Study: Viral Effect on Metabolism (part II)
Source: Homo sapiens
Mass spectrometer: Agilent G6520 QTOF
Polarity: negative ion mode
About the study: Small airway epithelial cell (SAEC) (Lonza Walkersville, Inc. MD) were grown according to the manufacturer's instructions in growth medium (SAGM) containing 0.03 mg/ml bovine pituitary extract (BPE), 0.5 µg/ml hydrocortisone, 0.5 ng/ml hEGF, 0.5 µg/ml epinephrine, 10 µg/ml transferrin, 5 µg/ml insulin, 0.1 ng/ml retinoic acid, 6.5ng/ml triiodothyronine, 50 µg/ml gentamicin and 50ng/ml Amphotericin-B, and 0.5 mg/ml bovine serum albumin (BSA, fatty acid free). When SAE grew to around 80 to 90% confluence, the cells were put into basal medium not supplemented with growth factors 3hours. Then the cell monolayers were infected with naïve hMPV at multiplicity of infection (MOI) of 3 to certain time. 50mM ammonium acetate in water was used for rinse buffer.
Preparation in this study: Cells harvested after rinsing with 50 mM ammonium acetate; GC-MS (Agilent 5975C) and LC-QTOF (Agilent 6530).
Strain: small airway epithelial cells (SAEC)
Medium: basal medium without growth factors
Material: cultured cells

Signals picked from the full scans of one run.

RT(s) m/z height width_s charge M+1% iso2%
1176 808.118 1.2e5 11 1 29 11
1176 830.099 1.5e4 11 1 30 16
1176 442.016 7.2e3 12 1 19 -
1177 665.040 4.2e3 11 - - -
1177 433.537 3.4e3 12 2 45 -
1178 422.533 1.9e3 11 - - -
1180 387.549 7.3e3 12 2 31 -
1180 798.088 2.4e3 11 1 35 -
1181 776.105 1.2e4 11 1 28 11
1181 456.992 2.0e3 12 - - -
1184 758.061 1.8e3 11 1 31 -
1186 371.537 5.2e3 11 - - -
1187 744.082 1.5e4 12 1 28 10
1189 766.092 3.3e3 14 1 28 -
1193 275.220 9.0e3 261 - - -
1196 607.383 1.9e3 230 - - -
1198 435.286 2.5e3 188 - - -
1199 450.314 1.8e3 166 - - -
1200 416.269 2.3e3 108 1 38 -
1204 249.021 1.9e3 49 - - -
1208 122.968 2.2e3 216 - - -
1218 247.054 2.2e3 67 - - -
1220 318.262 1.8e3 163 - - -
1227 426.021 5.0e3 15 1 14 7
1228 505.987 4.0e4 14 1 15 -
1228 543.942 3.0e3 14 1 18 15
1228 516.021 2.1e3 15 - - -
1229 527.963 1.2e4 14 1 19 13
1230 549.945 1.9e3 12 1 27 -
1231 406.542 5.3e3 11 2 36 -
1247 247.053 1.8e3 10 1 24 -
1253 502.949 3.1e3 9 - - -
1254 524.922 1.9e3 9 - - -
1256 247.056 2.1e3 23 - - -
1260 310.901 2.0e3 77 - - -
1275 543.956 4.2e3 12 1 25 11
1276 253.020 2.0e3 149 - - -
1277 521.981 1.3e4 13 1 16 5
1283 210.920 2.3e3 113 - - -
1290 247.057 2.0e3 33 - - -
